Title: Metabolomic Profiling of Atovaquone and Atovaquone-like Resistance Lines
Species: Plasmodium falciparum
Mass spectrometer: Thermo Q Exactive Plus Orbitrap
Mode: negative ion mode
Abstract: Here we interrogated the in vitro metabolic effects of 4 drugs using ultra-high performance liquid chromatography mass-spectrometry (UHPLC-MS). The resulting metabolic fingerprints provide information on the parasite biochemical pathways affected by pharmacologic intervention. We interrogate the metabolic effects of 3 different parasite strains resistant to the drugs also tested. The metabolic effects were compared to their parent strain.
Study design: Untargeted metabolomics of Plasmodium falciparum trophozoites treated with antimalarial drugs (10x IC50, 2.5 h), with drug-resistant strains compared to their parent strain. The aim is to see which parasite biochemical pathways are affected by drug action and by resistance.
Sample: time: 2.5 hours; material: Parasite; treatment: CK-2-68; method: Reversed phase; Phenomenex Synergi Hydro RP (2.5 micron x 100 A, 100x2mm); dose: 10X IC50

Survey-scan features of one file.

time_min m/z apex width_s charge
5.79 241.012 6.5e6 8 1
5.79 258.038 2.2e6 8 1
5.88 164.072 2.5e7 9 1
5.88 246.075 2.0e6 11 1
5.96 547.121 1.5e6 11 1
5.99 179.056 8.4e5 10 1
6.10 195.051 8.8e6 12 1
6.11 135.030 9.7e5 8 1
6.16 155.002 8.7e5 150 -
6.21 267.073 2.6e6 8 1
6.21 247.093 1.4e6 8 1
6.28 232.975 9.2e5 89 1
6.55 445.053 1.2e7 10 1
6.55 467.035 1.3e6 10 1
6.72 245.043 8.6e5 18 1
6.78 141.017 1.0e7 149 1
6.78 217.003 4.2e6 146 1
6.78 269.075 1.0e6 16 1
6.79 121.029 8.9e5 202 1
6.85 231.099 1.8e6 10 -
6.86 383.114 5.5e6 5 1
6.93 160.935 8.9e5 13 -
6.94 178.973 2.6e6 7 1
6.94 248.097 9.3e5 25 1
6.94 174.947 8.9e5 13 -
6.97 216.928 1.7e6 8 -
6.98 247.093 8.8e6 26 -
6.98 345.070 4.5e6 10 1
6.98 314.905 1.3e6 9 -
6.99 412.882 1.5e6 13 -
6.99 443.047 1.1e6 8 1
7.03 196.895 1.8e6 7 -
7.03 96.960 9.0e5 4 -
7.04 87.045 8.5e6 89 -
7.08 96.979 1.1e6 3 -
7.09 96.960 7.9e5 3 -
7.12 96.960 1.8e6 3 -
7.12 196.895 1.3e6 3 -
7.12 194.918 8.8e5 3 -
7.13 586.854 3.6e6 17 -
7.13 245.043 3.2e6 9 1
7.13 178.940 9.2e5 6 -
7.14 195.950 1.1e6 13 -
7.14 174.947 8.5e5 10 -
7.14 392.905 8.0e5 16 -
7.15 488.877 8.0e6 17 1
7.15 96.960 1.3e6 5 -
7.15 96.987 7.6e5 3 -
7.16 194.946 2.9e8 14 1
7.16 292.923 1.2e8 16 1
7.16 176.936 7.3e7 14 -
7.16 98.974 3.9e6 13 -
7.16 158.925 1.2e6 10 -
7.19 96.969 4.9e8 13 1
7.19 390.900 2.5e7 17 -
7.19 140.977 2.6e6 23 -
7.19 156.991 1.3e6 15 -
7.19 178.940 9.1e5 7 -
7.19 194.974 8.5e5 6 -
7.20 684.831 1.3e6 16 -
7.22 96.980 1.0e6 2 -
7.27 196.894 1.0e6 4 -
7.28 96.979 7.9e5 2 -
7.31 429.058 1.1e6 6 1
7.35 259.022 2.8e7 5 1
7.35 356.999 1.7e7 5 1
7.35 454.976 6.6e6 4 1
7.35 519.052 2.0e6 3 1
7.35 552.953 1.5e6 5 1
7.37 196.895 1.6e6 7 -
7.37 140.986 1.1e6 5 -
7.37 130.944 9.4e5 12 -
7.38 142.972 1.2e6 5 -
7.39 208.953 9.4e5 8 -
7.40 310.202 8.4e5 5 1
7.40 289.213 8.0e5 8 1
7.41 345.276 8.1e5 4 1
7.42 178.973 3.0e6 5 1
7.42 103.040 2.4e6 4 1
7.42 216.928 2.0e6 5 -
7.42 89.024 1.2e6 5 1
7.42 151.061 9.8e5 18 -
7.43 141.017 7.5e6 7 1
7.43 217.003 1.5e6 8 1
7.43 119.035 8.1e5 7 1
7.44 304.115 1.7e6 5 1
7.44 321.231 1.0e6 4 1
7.45 110.976 1.3e6 9 -
7.48 132.946 6.1e6 10 -
7.48 197.808 5.2e6 5 1
7.48 195.811 4.3e6 5 1
7.48 134.895 3.9e6 5 -
7.48 134.943 2.2e6 10 -
7.48 154.928 1.3e6 11 -
7.48 136.892 1.3e6 7 -
7.48 387.010 8.4e5 5 1
7.49 289.033 2.8e6 7 1
7.49 326.065 9.5e5 5 1
7.52 200.098 7.1e6 22 -
7.52 202.095 4.8e6 22 1
7.52 229.012 3.8e6 7 1
7.52 325.115 1.6e6 7 1
7.52 177.040 8.4e5 10 1
7.52 326.989 7.6e5 6 1
7.61 146.046 1.2e7 5 1
7.64 256.160 1.1e7 11 1
7.65 260.154 1.3e6 11 1
7.72 171.006 2.3e7 8 1
7.72 125.001 2.2e6 8 1
7.73 89.024 8.1e7 8 1
7.73 90.028 2.8e6 8 -
7.73 233.078 2.4e6 7 1
7.73 343.020 8.9e5 6 1
7.73 206.983 7.8e5 8 1
7.74 157.025 7.2e7 6 1
7.74 113.036 1.2e7 6 1
7.74 315.058 3.5e6 5 1
7.74 329.039 2.5e6 6 1
7.74 268.983 1.4e6 8 1
7.74 255.002 1.3e6 6 1
7.77 203.067 1.2e6 7 1
7.78 92.928 8.7e5 31 -
7.80 357.071 9.7e5 5 1
7.81 137.023 1.6e6 6 1
7.81 297.014 8.6e5 5 1
7.82 199.038 1.9e7 6 1
7.82 155.002 1.1e6 35 -
7.82 146.983 9.4e5 16 1
7.83 115.021 9.5e5 8 1
7.83 135.027 8.7e5 8 1
7.85 126.020 9.6e5 7 -
7.86 144.030 2.8e6 7 1
7.88 128.035 4.0e7 6 1
7.88 164.012 1.8e6 6 1
7.92 171.027 1.1e6 33 -
7.95 229.012 4.9e6 15 -
7.96 116.972 1.0e6 30 -
7.98 321.231 9.0e5 22 1
8.03 110.985 3.1e6 7 1
8.04 334.034 2.9e6 8 1
8.04 211.001 1.1e6 8 1
8.07 203.083 3.7e6 6 1
8.08 249.055 1.9e6 7 1
8.21 217.003 4.9e6 26 1
8.22 247.093 5.6e6 6 1
8.22 127.001 2.0e6 22 1
8.22 185.043 1.7e6 18 1
8.22 223.020 1.4e6 21 1
8.22 178.973 1.3e6 24 -
8.26 259.022 1.5e6 9 1
8.27 194.095 1.7e6 22 -
8.27 159.103 9.1e5 54 1
8.31 328.058 3.8e6 12 -
8.31 217.083 1.6e6 7 1
8.31 404.053 1.3e6 11 1
8.35 306.076 8.9e7 9 1
8.35 613.160 6.1e6 7 1
8.47 160.061 9.4e5 7 1
8.51 184.002 2.0e6 14 1
8.59 229.012 7.6e5 12 1
8.60 127.001 2.1e6 20 -
8.60 178.973 1.1e6 19 -
8.60 171.027 9.1e5 19 -
8.64 223.020 1.6e6 48 -
8.75 146.966 5.9e6 7 1
8.75 143.991 2.9e6 10 1
8.75 124.984 1.9e6 6 -
8.78 188.018 1.1e6 10 -
8.84 130.051 2.5e6 7 1
8.90 155.010 1.7e6 6 1
8.93 308.125 1.3e6 9 1
8.97 194.095 1.2e6 26 -
8.97 155.002 7.6e5 51 -
9.09 141.017 2.4e7 51 1
9.09 103.040 7.0e6 32 1
9.09 185.043 2.2e6 28 -
9.09 116.929 1.3e6 29 -
9.09 299.006 8.3e5 48 -
9.14 151.061 1.1e6 104 -
9.15 249.055 1.3e6 9 1
9.18 87.009 6.4e6 9 1
9.18 169.012 1.9e6 10 1
9.18 168.991 1.8e6 14 1
9.31 662.102 2.3e7 9 1
9.31 662.603 2.6e6 7 1
9.31 540.053 1.7e6 9 1
9.48 158.119 1.9e6 45 1
9.50 185.043 1.6e6 91 1
9.51 127.001 1.6e6 9 -
9.51 223.020 1.3e6 93 -
9.51 142.020 9.5e5 10 -
10.27 245.114 1.0e6 7 1
10.34 323.029 1.8e6 9 1
10.42 296.185 1.5e6 50 1
10.43 214.181 1.5e7 50 1
10.66 362.051 3.7e6 7 1
10.68 347.040 8.0e6 7 1
10.83 117.056 1.3e6 14 1
10.92 296.185 1.0e6 15 1
10.92 171.066 9.0e5 7 1
